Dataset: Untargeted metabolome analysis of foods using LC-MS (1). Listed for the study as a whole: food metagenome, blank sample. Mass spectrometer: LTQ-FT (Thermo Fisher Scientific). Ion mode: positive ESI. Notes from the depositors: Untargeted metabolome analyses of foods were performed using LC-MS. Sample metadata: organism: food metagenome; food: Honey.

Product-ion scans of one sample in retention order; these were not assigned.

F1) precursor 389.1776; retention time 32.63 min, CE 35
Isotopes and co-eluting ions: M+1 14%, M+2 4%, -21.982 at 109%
(227.1797, 1000)  (228.1628, 45)  (269.0878, 23)  (299.0850, 99)  (345.3376, 21)  (371.2829, 25)

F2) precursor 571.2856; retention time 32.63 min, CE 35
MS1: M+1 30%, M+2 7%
(188.0607, 743)  (188.9962, 323)  (205.0530, 1000)  (206.1348, 761)  (243.3000, 35)  (254.2709, 49)  (292.3369, 95)  (310.0776, 56)  (336.2681, 37)  (358.2928, 24)  (367.2302, 175)  (368.0086, 52)  (386.0450, 46)  (392.2111, 29)  (410.3540, 24)  (411.3564, 46)  (422.3713, 66)  (425.0474, 142)  (427.3450, 41)  (434.4214, 24)  (438.1008, 32)  (483.5336, 25)  (524.3798, 37)  (536.3007, 140)  (537.5205, 34)  (554.2114, 679)  (555.2339, 215)  (562.6868, 44)

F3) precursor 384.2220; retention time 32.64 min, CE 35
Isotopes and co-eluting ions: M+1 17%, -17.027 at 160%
(187.1890, 220)  (201.0732, 34)  (204.8914, 59)  (223.0269, 33)  (262.1906, 27)  (263.1645, 50)  (284.2826, 34)  (294.1811, 29)  (311.1024, 101)  (325.0184, 96)  (349.2556, 28)  (366.8524, 1000)  (375.7673, 44)

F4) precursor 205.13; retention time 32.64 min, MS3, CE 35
(188.0066, 1000)

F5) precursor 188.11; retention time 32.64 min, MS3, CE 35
(144.0805, 187)  (146.0999, 1000)  (170.0851, 89)

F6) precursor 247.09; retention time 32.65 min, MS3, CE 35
(144.0732, 166)  (201.0889, 66)  (202.0472, 65)  (219.1443, 42)  (229.1353, 1000)  (230.1757, 214)

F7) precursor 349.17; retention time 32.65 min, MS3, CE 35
(143.6867, 47)  (155.9717, 28)  (172.8486, 90)  (173.7135, 25)  (187.0929, 90)  (202.2189, 248)  (203.0434, 52)  (206.4630, 39)  (211.7560, 31)  (217.0215, 24)  (225.1547, 20)  (229.1571, 338)  (230.0747, 32)  (245.1662, 34)  (254.2426, 157)  (258.3126, 34)  (271.0477, 240)  (276.3077, 127)  (283.3130, 26)  (301.0128, 55)  (313.4026, 31)  (318.7850, 48)  (321.3333, 26)  (331.1719, 1000)  (332.1830, 272)

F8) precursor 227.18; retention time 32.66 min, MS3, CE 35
(51.5821, 1000)

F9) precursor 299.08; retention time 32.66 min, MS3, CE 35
(281.1036, 1000)

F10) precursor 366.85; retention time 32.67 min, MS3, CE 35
(151.2607, 146)  (206.8567, 72)  (257.5206, 274)  (306.2168, 895)  (318.3903, 237)  (320.2212, 428)  (338.7576, 182)  (348.3189, 1000)

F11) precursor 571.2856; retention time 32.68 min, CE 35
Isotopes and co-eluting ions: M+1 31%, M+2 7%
(187.0552, 49)  (188.0667, 311)  (205.0724, 1000)  (349.3116, 33)  (366.9828, 30)  (391.2820, 35)  (553.2607, 84)  (559.2075, 30)  (562.1354, 24)

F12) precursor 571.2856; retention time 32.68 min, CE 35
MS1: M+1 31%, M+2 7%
(187.9124, 404)  (189.2109, 122)  (204.9729, 1000)  (206.1056, 395)  (318.7776, 103)  (332.3527, 62)  (350.0450, 29)  (366.9338, 48)  (368.2034, 33)  (423.4645, 51)  (427.3255, 63)  (457.0378, 51)  (468.4225, 87)  (482.1877, 47)  (488.4527, 27)  (518.5060, 27)  (530.0239, 88)  (536.3725, 83)  (540.7845, 103)  (544.1982, 149)  (554.1450, 121)  (555.4881, 349)

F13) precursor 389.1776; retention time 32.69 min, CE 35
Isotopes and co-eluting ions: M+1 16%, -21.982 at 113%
(227.2070, 1000)  (228.0781, 52)  (269.2162, 31)  (298.7224, 74)  (371.3962, 41)

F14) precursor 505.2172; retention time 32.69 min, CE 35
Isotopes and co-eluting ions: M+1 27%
(146.0949, 41)  (177.0494, 37)  (188.0872, 442)  (194.9003, 41)  (205.0322, 1000)  (317.9812, 27)  (336.2337, 81)  (344.0279, 36)  (348.8665, 35)  (354.4000, 62)  (385.3541, 21)  (421.2642, 316)  (445.1090, 37)  (451.3336, 174)  (468.3487, 29)  (469.2663, 51)  (478.0982, 57)  (487.0557, 657)  (487.6958, 39)  (495.0090, 32)

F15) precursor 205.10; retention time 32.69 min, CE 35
(169.0368, 26)  (188.1070, 1000)

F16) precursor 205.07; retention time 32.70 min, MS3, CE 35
(188.1040, 1000)

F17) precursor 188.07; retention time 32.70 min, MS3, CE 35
(143.9757, 152)  (146.0168, 1000)

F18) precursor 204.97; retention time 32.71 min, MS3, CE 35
(167.3259, 131)  (187.9194, 1000)

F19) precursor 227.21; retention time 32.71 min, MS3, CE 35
(209.1582, 1000)

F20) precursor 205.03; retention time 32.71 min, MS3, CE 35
(188.0506, 1000)

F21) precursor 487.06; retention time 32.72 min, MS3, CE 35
(171.9643, 47)  (188.1741, 114)  (205.8937, 117)  (210.0598, 62)  (240.0205, 37)  (278.1837, 70)  (306.2432, 96)  (307.2447, 360)  (318.1308, 134)  (325.4112, 210)  (336.2154, 243)  (343.0287, 25)  (344.4333, 55)  (349.1509, 356)  (354.3130, 49)  (372.1089, 126)  (421.2970, 1000)  (433.1494, 77)  (439.1125, 367)  (451.3825, 478)  (457.2726, 129)  (468.2237, 27)  (469.2520, 213)  (477.7895, 123)

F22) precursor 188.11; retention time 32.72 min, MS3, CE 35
(144.0521, 114)  (146.0340, 1000)  (170.1115, 41)

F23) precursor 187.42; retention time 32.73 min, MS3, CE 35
(144.1045, 103)  (145.9467, 1000)  (170.0767, 26)

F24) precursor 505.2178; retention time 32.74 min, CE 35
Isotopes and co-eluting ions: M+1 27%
(146.0058, 23)  (188.1393, 341)  (204.9627, 1000)  (318.2555, 22)  (336.2047, 50)  (349.2446, 24)  (367.0004, 40)  (421.2003, 204)  (444.9471, 71)  (451.2072, 137)  (469.0464, 28)  (487.0678, 583)

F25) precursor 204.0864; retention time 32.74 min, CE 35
(188.0052, 1000)

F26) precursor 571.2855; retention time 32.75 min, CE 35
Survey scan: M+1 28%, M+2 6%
(188.1246, 277)  (188.9939, 75)  (205.0024, 1000)  (206.0607, 388)  (348.2003, 56)  (365.0732, 29)  (367.9356, 60)  (409.9943, 48)  (411.3235, 45)  (440.2556, 29)  (447.2229, 40)  (452.4003, 43)  (454.3870, 30)  (469.1644, 22)  (488.6512, 100)  (536.1745, 55)  (554.2814, 198)  (560.6363, 30)

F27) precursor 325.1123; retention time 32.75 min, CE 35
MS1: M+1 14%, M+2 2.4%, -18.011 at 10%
(144.8647, 38)  (161.9748, 40)  (163.0459, 53)  (164.1051, 45)  (166.1608, 75)  (186.0630, 81)  (213.2280, 49)  (215.0974, 27)  (218.0782, 96)  (222.0989, 30)  (224.1880, 42)  (236.1975, 26)  (241.8533, 45)  (246.8774, 53)  (248.1745, 32)  (254.1480, 109)  (259.8893, 468)  (268.1515, 211)  (269.2134, 679)  (270.1281, 106)  (272.1040, 381)  (278.2251, 57)  (289.8214, 1000)  (294.7151, 56)  (298.2217, 73)  (308.1927, 281)  (309.2533, 36)  (313.7059, 86)

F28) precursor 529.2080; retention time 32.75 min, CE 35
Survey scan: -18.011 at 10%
(170.0489, 28)  (216.2629, 26)  (229.1819, 116)  (230.1681, 51)  (247.0262, 121)  (271.0302, 36)  (301.2128, 22)  (313.2215, 96)  (314.0530, 25)  (331.2439, 73)  (349.2448, 97)  (367.2653, 1000)  (391.0886, 26)  (437.7238, 29)  (493.2670, 84)  (499.0140, 49)  (511.3642, 295)  (512.4567, 29)  (518.1434, 73)  (520.5321, 28)

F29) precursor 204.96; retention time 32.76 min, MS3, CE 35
(188.0984, 1000)

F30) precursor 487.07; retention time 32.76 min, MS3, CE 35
(248.2477, 76)  (249.2041, 70)  (283.1284, 97)  (307.3089, 249)  (310.4016, 49)  (325.0506, 212)  (331.1634, 121)  (336.2950, 67)  (348.9555, 293)  (372.1505, 93)  (421.0834, 1000)  (427.3742, 79)  (451.3501, 330)  (459.4645, 66)  (463.4621, 48)  (469.0154, 89)

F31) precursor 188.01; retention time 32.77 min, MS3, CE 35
(143.9979, 103)  (145.9889, 1000)  (170.0718, 35)

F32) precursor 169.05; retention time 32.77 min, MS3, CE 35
(97.0187, 178)  (111.1665, 379)  (113.1828, 260)  (123.3553, 573)  (125.6903, 211)  (137.8144, 906)  (138.9230, 1000)  (151.0743, 897)

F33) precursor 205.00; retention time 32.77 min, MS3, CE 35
(187.9838, 1000)

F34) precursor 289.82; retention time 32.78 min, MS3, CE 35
(272.1961, 1000)

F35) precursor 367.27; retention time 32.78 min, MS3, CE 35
(172.1213, 21)  (173.1650, 63)  (205.1082, 56)  (215.2120, 100)  (217.3002, 21)  (229.2207, 624)  (230.0834, 201)  (247.0833, 1000)  (254.2221, 172)  (258.2129, 55)  (260.9045, 25)  (267.9088, 90)  (270.9817, 450)  (276.0772, 235)  (283.0857, 24)  (285.1386, 34)  (292.2613, 64)  (294.2739, 46)  (296.2153, 137)  (301.1930, 43)  (313.2168, 49)  (314.1801, 104)  (331.3532, 198)  (332.3989, 115)  (349.3163, 371)  (350.3077, 132)

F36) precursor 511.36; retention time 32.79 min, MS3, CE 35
(183.0247, 311)  (186.1294, 129)  (245.4213, 144)  (258.9083, 248)  (273.9648, 90)  (295.2712, 314)  (331.2411, 303)  (332.2294, 90)  (349.1928, 1000)  (364.3480, 262)  (391.3787, 233)  (403.2668, 84)  (404.9296, 169)  (415.1169, 168)  (458.5668, 826)  (475.2871, 622)  (493.3725, 942)

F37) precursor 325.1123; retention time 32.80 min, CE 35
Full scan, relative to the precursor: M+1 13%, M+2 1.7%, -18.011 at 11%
(126.9448, 21)  (144.9957, 65)  (163.0049, 94)  (212.0569, 22)  (216.8457, 26)  (222.9198, 24)  (247.0112, 33)  (253.0356, 82)  (258.0715, 30)  (258.9014, 131)  (268.1498, 464)  (269.2714, 197)  (271.0520, 226)  (288.8229, 1000)  (306.9626, 133)

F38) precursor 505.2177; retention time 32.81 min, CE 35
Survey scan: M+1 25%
(145.9227, 32)  (188.1234, 378)  (205.0694, 1000)  (336.1259, 26)  (343.1800, 55)  (349.2277, 47)  (421.1647, 166)  (424.7500, 21)  (426.6741, 22)  (451.4981, 79)  (469.3515, 31)  (478.0588, 21)  (480.8009, 30)  (486.3562, 80)  (487.2153, 451)  (492.4019, 34)

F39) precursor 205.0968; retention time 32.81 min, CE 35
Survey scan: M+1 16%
(188.0077, 1000)

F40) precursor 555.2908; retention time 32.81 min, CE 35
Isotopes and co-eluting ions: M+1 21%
(170.1591, 25)  (188.0243, 366)  (205.0735, 1000)  (206.2265, 26)  (206.8698, 30)  (229.2296, 40)  (231.0837, 26)  (264.0019, 37)  (365.3276, 32)  (391.3521, 51)  (392.8178, 57)  (393.7958, 26)  (405.2253, 29)  (406.3472, 35)  (409.2084, 157)  (417.4031, 40)  (420.2806, 35)  (424.4045, 26)  (465.2252, 33)  (466.7998, 31)  (495.2437, 32)  (501.4719, 25)  (509.1503, 32)  (519.0751, 43)  (525.3178, 40)  (528.5085, 75)  (537.3901, 430)  (538.6153, 27)

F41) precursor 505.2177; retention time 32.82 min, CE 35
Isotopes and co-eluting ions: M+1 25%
(145.8983, 60)  (188.0097, 210)  (205.0030, 1000)  (206.0771, 464)  (333.2231, 31)  (337.2386, 74)  (343.1862, 153)  (349.8732, 38)  (353.1839, 26)  (362.4374, 104)  (373.0165, 26)  (375.3678, 57)  (391.1869, 92)  (407.4391, 34)  (416.4435, 51)  (421.2113, 112)  (422.2653, 305)  (425.3950, 179)  (428.1695, 51)  (459.4356, 76)  (470.3064, 84)  (471.2888, 77)  (476.3765, 113)  (487.1883, 34)  (488.1741, 906)  (494.3211, 311)

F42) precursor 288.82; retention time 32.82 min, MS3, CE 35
(127.0069, 238)  (161.3022, 224)  (171.2796, 63)  (192.9678, 95)  (214.9468, 138)  (224.1602, 309)  (252.9811, 103)  (261.1914, 85)  (271.0441, 1000)

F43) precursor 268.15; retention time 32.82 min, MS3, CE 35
(212.0216, 1000)

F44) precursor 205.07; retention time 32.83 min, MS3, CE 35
(188.0818, 1000)

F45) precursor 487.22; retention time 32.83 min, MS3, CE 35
(219.2593, 61)  (274.2122, 42)  (306.1492, 226)  (318.1473, 64)  (342.9628, 133)  (348.9864, 180)  (354.3117, 33)  (372.2805, 516)  (421.2444, 1000)  (423.0467, 76)  (433.0283, 165)  (443.1658, 273)  (451.2760, 301)  (456.9387, 42)  (469.3770, 119)

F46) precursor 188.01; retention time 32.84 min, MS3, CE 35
(143.9415, 108)  (145.9928, 1000)  (170.0752, 37)

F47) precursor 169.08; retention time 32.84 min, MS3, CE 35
(101.2269, 185)  (109.5800, 222)  (111.0876, 587)  (139.0197, 1000)

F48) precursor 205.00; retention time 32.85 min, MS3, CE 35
(188.0018, 1000)

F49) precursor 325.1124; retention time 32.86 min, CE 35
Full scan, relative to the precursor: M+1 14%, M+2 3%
(126.9567, 42)  (144.8427, 93)  (162.0612, 57)  (162.9267, 201)  (199.1228, 20)  (216.8535, 34)  (223.1353, 32)  (229.1425, 35)  (247.1360, 53)  (252.8427, 130)  (257.8726, 44)  (258.7675, 224)  (268.1771, 413)  (269.2436, 255)  (270.9944, 325)  (278.9519, 28)  (288.3617, 239)  (289.0428, 1000)  (307.0626, 178)

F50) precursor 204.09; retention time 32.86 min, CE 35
(95.9858, 111)  (113.9038, 429)  (125.9197, 209)  (126.9876, 32)  (138.0227, 209)  (143.9657, 110)  (144.9466, 23)  (150.0545, 70)  (156.0934, 166)  (167.9029, 1000)  (186.0750, 400)  (187.1147, 29)

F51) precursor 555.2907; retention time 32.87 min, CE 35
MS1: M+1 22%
(170.0597, 31)  (188.0926, 467)  (205.0919, 1000)  (343.1408, 21)  (349.3091, 23)  (365.4196, 23)  (392.9583, 50)  (405.3325, 31)  (409.3468, 92)  (418.6652, 29)  (465.2602, 76)  (466.2877, 26)  (474.3053, 20)  (511.2101, 31)  (512.8923, 24)  (519.3240, 37)  (522.7523, 20)  (527.8955, 23)  (536.7097, 34)  (537.3176, 221)  (543.1922, 29)  (547.0020, 20)
